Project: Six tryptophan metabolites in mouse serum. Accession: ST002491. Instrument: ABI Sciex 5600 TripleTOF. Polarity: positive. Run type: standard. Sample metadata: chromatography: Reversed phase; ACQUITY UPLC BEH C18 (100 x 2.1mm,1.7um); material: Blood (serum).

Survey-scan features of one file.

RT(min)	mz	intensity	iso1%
15.76	108.0788	8.3e2	-
15.76	90.5072	7.6e2	-
15.80	839.6371	1.0e3	-
15.80	862.6251	7.0e2	-
15.84	126.9590	8.4e2	-
15.84	182.9612	4.7e2	-
15.89	798.5394	1.1e3	-
15.89	862.5102	9.9e2	-
15.93	406.3377	1.0e3	50
15.93	338.1745	9.3e2	-
15.93	98.9606	8.4e2	-
15.93	400.2691	8.2e2	-
15.97	824.5975	1.0e3	-
15.97	79.9967	2.9e2	-
16.02	115.9625	1.0e3	-
16.02	195.1019	6.9e2	-
16.06	361.1641	1.0e3	-
16.06	384.2463	8.3e2	-
16.06	99.9685	6.4e2	-
16.10	420.2668	1.1e3	-
16.10	843.9735	6.1e2	-
16.15	859.5845	1.1e3	-
16.15	824.5678	1.1e3	-
16.15	863.5133	9.6e2	-
16.15	362.1724	7.3e2	-
16.19	577.5171	9.0e2	-
16.19	118.0858	3.6e2	-
16.23	932.5112	8.1e2	-
16.23	413.7868	7.5e2	-
16.23	860.5994	4.7e2	-
16.27	842.5980	1.2e3	-
16.27	908.5192	9.9e2	-
16.27	162.0752	6.4e2	-
16.32	826.5967	8.8e2	-
16.32	803.5984	7.3e2	-
16.32	409.2517	6.7e2	-
16.36	793.7126	1.2e3	-
16.36	53.0133	2.3e2	-
16.40	843.9891	1.1e3	-
16.45	446.7628	8.7e2	-
16.49	182.9610	7.2e2	-
16.49	804.0716	5.2e2	-
16.53	718.5711	1.2e3	-
16.53	805.0643	1.0e3	-
16.53	761.6818	1.0e3	-
16.58	577.5165	8.9e2	-
16.58	603.5377	8.6e2	-
16.58	404.7869	6.8e2	-
16.62	758.1432	1.1e3	-
16.62	391.7811	1.0e3	-
16.62	228.1916	1.0e3	-
16.62	772.0695	9.3e2	-
16.62	409.2587	7.2e2	-
16.62	749.5838	6.7e2	-
16.62	384.5252	2.7e2	-
16.66	384.3214	1.2e3	-
16.66	826.0490	1.2e3	-
16.66	632.2783	5.6e2	-
16.66	69.9928	4.8e2	-
16.71	864.0197	7.8e2	-
16.75	871.8856	1.2e3	-
16.75	138.9780	4.7e2	-
16.75	388.9423	4.4e2	-
16.75	226.1802	4.0e2	-
16.75	387.8465	3.9e2	-
16.75	387.5740	3.9e2	-
16.79	411.7672	1.1e3	72
16.79	862.6244	1.1e3	-
16.79	98.9607	8.9e2	-
16.79	844.5169	8.7e2	-
16.79	407.7562	6.5e2	-
16.79	502.3295	3.8e2	-
16.84	480.3346	8.3e2	-
16.84	758.1950	7.3e2	-
16.84	84.9939	6.2e2	-
16.84	797.6477	5.0e2	-
16.84	663.4561	4.2e2	-
16.88	826.5917	1.2e3	-
16.88	406.3351	1.1e3	-
16.88	355.2809	1.0e3	-
16.92	341.3032	7.6e2	-
16.92	108.0808	5.6e2	-
16.97	852.5100	9.9e2	-
16.97	407.7598	9.5e2	-
16.97	782.1088	8.0e2	-
16.97	128.9580	3.9e2	-
16.97	97.9986	3.6e2	-
16.97	99.9673	3.0e2	-
17.01	766.5709	1.1e3	-
17.01	787.5436	1.0e3	-
17.05	184.0696	7.6e2	-
17.10	805.0462	1.1e3	-
17.10	803.5481	1.0e3	-
17.10	363.1812	9.2e2	-
17.10	781.5522	8.8e2	-
17.10	877.5815	7.4e2	-
17.14	836.0440	1.1e3	-
17.14	410.2540	7.7e2	-
17.14	492.3434	7.6e2	-
17.14	826.6166	5.4e2	-
17.14	875.5770	5.0e2	-
17.14	842.6091	3.7e2	-
17.18	122.0955	1.1e3	-
17.18	855.0350	1.1e3	-
17.18	850.6167	8.3e2	-
17.18	770.5568	7.9e2	-
17.18	839.0717	7.7e2	-
17.18	392.2800	6.7e2	-
17.18	387.5754	3.4e2	-
17.22	184.0735	1.1e3	-
17.22	340.1860	1.0e3	-
17.22	814.6723	9.5e2	-
17.22	604.5389	4.8e2	-
17.22	195.1006	4.4e2	-
17.27	840.0787	9.4e2	-
17.27	339.1601	8.6e2	-
17.27	408.2554	8.2e2	-
17.27	182.9623	7.1e2	-
17.27	771.6311	6.8e2	-
17.27	136.1118	3.6e2	-
17.31	809.0935	1.1e3	-
17.31	753.5619	7.4e2	-
17.31	628.5339	5.1e2	-
17.31	485.2324	5.1e2	-
17.31	167.0714	4.0e2	-
17.35	355.2838	8.5e2	-
17.35	226.1785	4.4e2	-
17.40	909.5066	1.1e3	-
17.40	60.0445	6.3e2	-
17.40	85.9392	4.4e2	-
17.48	158.9626	8.8e2	-
17.48	800.5331	8.6e2	-
17.48	820.8732	8.4e2	-
17.48	391.2855	7.7e2	-
17.48	250.1768	7.3e2	-
17.53	795.0641	6.5e2	-
17.53	843.9720	5.6e2	-
17.57	421.2569	1.1e3	-
17.57	577.5153	1.1e3	-
17.57	718.5739	7.3e2	-
17.61	793.7209	9.7e2	-
17.61	816.8238	7.0e2	-
17.61	123.0799	2.6e2	-
17.66	876.5784	1.1e3	-
17.66	361.1694	1.0e3	-
17.66	801.6209	9.0e2	-
17.66	414.7578	6.9e2	-
17.70	424.7803	1.1e3	-
17.70	409.2576	1.1e3	-
17.70	825.5405	1.1e3	-
17.70	871.8870	1.0e3	-
17.70	833.0824	9.4e2	-
17.70	823.5973	8.2e2	-
17.70	765.5949	7.9e2	-
17.74	435.2598	9.2e2	-
17.74	828.5670	9.1e2	-
17.74	213.1092	5.5e2	-
17.74	90.5056	4.1e2	-
17.74	524.3704	3.9e2	-
17.74	446.7684	3.6e2	-
17.79	836.6646	9.2e2	-
17.83	792.6248	1.0e3	-
17.83	823.6384	1.0e3	-
17.83	413.7777	7.5e2	-
17.83	777.5836	6.9e2	-
17.83	70.9912	3.2e2	-
17.83	118.0858	3.1e2	-
17.87	883.5008	1.2e3	-
17.87	217.1046	8.4e2	-
17.87	471.7285	5.6e2	-
17.92	432.7620	7.8e2	-
17.92	384.2524	7.3e2	-
17.96	412.2709	6.7e2	-
17.96	150.1244	4.1e2	-
18.04	788.5225	1.0e3	-
18.04	791.6212	9.1e2	-
18.04	371.3169	7.5e2	-
18.04	843.5299	6.3e2	-
18.09	363.1569	6.2e2	-
18.13	309.1317	1.1e3	-
18.13	353.1531	7.7e2	-
18.13	788.6754	5.7e2	-
18.17	603.5320	1.0e3	-
18.17	788.4758	9.3e2	-
18.17	897.1084	8.1e2	-
18.17	313.2692	6.2e2	-
18.17	78.9981	5.0e2	-
18.22	184.9846	6.0e2	-
18.30	797.0612	9.5e2	-
18.30	784.6495	9.2e2	-
18.30	504.3385	8.5e2	-
18.30	813.0501	8.4e2	-
18.30	243.8848	6.9e2	-
18.30	115.9626	4.5e2	-
18.35	452.3909	7.1e2	-
18.35	735.5652	5.6e2	-
18.35	145.9547	5.1e2	-
18.39	384.2518	9.4e2	-
18.43	406.8366	9.0e2	-
18.43	435.2666	7.5e2	-
18.43	780.5734	6.9e2	-
18.43	369.2976	6.5e2	-
18.43	91.5048	2.4e2	-
18.48	822.0734	1.1e3	-
18.48	799.5470	1.1e3	-
18.48	876.5758	1.1e3	-
18.48	797.6367	9.1e2	-
18.48	423.7657	8.0e2	-
18.48	860.6271	5.0e2	-
18.52	341.1765	1.1e3	-
18.52	436.7735	9.0e2	-
18.52	726.5390	7.3e2	-
18.52	841.0596	6.6e2	-
18.52	79.9977	3.0e2	-
18.52	389.7329	2.7e2	-
18.61	391.2834	9.3e2	-
18.65	361.1650	1.2e3	-
18.65	423.2564	9.0e2	-
18.65	228.1958	7.1e2	-
18.65	108.0812	4.9e2	-
18.65	97.9990	2.8e2	-
18.65	61.0397	1.9e2	-
18.69	400.7659	8.6e2	-
18.69	228.1923	6.8e2	-
18.69	471.7285	4.1e2	-
18.74	801.0479	1.1e3	-
18.74	796.7396	9.0e2	-
18.74	932.4980	8.9e2	-
18.74	746.5553	8.2e2	-
18.74	435.7617	6.6e2	-
18.78	441.2086	1.0e3	-
18.78	446.7647	8.8e2	-
18.78	826.0527	7.3e2	-
18.78	436.2541	7.2e2	-
18.78	136.1120	3.4e2	-
18.78	320.1645	3.2e2	-
18.82	443.3370	1.1e3	-
18.82	819.5580	6.7e2	-
18.82	99.9700	4.2e2	-
18.86	838.5482	1.2e3	-
18.86	842.9751	1.1e3	-
18.86	436.7768	1.0e3	-
18.86	831.5761	1.0e3	-
18.86	353.1565	8.0e2	-
18.86	405.7855	4.3e2	-
18.86	70.9900	2.8e2	-
18.86	55.0093	2.4e2	-
18.91	341.1840	1.1e3	-
18.91	405.2904	1.0e3	-
18.91	849.0553	9.8e2	-
18.95	748.6065	1.1e3	-
18.95	184.0740	7.2e2	-
18.95	213.1090	6.3e2	-
18.95	78.9985	3.2e2	-
18.99	406.3364	1.0e3	-
18.99	420.2616	9.7e2	-
18.99	888.5346	4.7e2	-
19.04	791.6072	1.1e3	-
19.04	471.7251	8.8e2	-
19.04	759.1554	8.4e2	-
19.08	404.7865	1.2e3	70
19.08	445.7612	1.1e3	-
19.08	800.5547	7.3e2	-
19.08	840.0601	6.8e2	-
19.08	892.8837	5.6e2	-
19.08	485.2316	5.1e2	-
19.12	833.6405	1.1e3	-
19.12	125.9629	4.3e2	-
19.17	446.7567	7.5e2	-
19.17	391.7782	2.5e2	-
19.21	108.0798	3.3e2	-
19.21	399.3039	2.7e2	-
19.25	883.5069	8.0e2	-
19.25	195.1024	4.4e2	-
19.25	604.5365	3.9e2	-
19.30	173.0783	2.9e2	-
19.30	407.7558	2.3e2	-
19.34	184.8843	1.9e2	-
19.34	116.0706	1.6e2	-
19.34	119.0867	1.4e2	-
19.38	185.1157	1.3e2	-
19.43	353.8338	3.8e2	40
19.43	158.0018	2.1e2	-
19.43	209.9395	1.7e2	-
19.43	245.0782	1.5e2	-
19.43	135.9255	1.4e2	-
19.47	313.8114	3.9e2	-
19.47	331.8845	3.5e2	-
19.47	312.8056	3.1e2	-
19.47	245.8799	2.2e2	-
19.47	536.1633	1.7e2	-
19.47	210.8859	1.3e2	-
19.51	212.8804	8.9e2	-
19.51	253.9067	4.6e2	-
19.51	429.7336	3.4e2	-
19.51	290.8588	2.7e2	-
19.51	286.8798	1.6e2	-
19.51	260.8871	1.2e2	-
19.51	105.9533	7.3e1	-
19.56	370.8345	8.3e2	34
19.56	213.8874	4.6e2	-
19.56	360.8083	3.1e2	-
19.56	150.9291	2.0e2	-
19.56	425.7605	2.0e2	-
19.56	349.7852	1.9e2	-
19.56	265.8595	1.6e2	-
19.56	282.9109	1.6e2	-
19.60	479.7090	4.0e2	-
19.60	148.9321	3.6e2	-
19.60	368.8387	2.0e2	-
19.60	369.7558	1.4e2	-
19.60	144.9814	1.4e2	-
19.60	392.2878	1.2e2	-
19.64	596.6357	2.6e2	-
19.64	498.6848	2.6e2	-
19.64	433.7256	1.6e2	-
19.64	356.2801	1.5e2	-
19.64	343.8360	1.0e2	-
19.64	172.9761	8.8e1	-
19.68	508.7145	2.3e2	-
19.68	415.7620	2.1e2	-
19.68	189.8640	2.0e2	-
19.68	377.7874	1.8e2	-
19.73	342.7861	1.7e2	-
19.73	351.7869	1.5e2	-
19.73	276.3215	1.5e2	-
19.73	100.9410	1.1e2	-
19.77	370.7642	1.9e2	-
19.81	597.6403	1.9e2	-
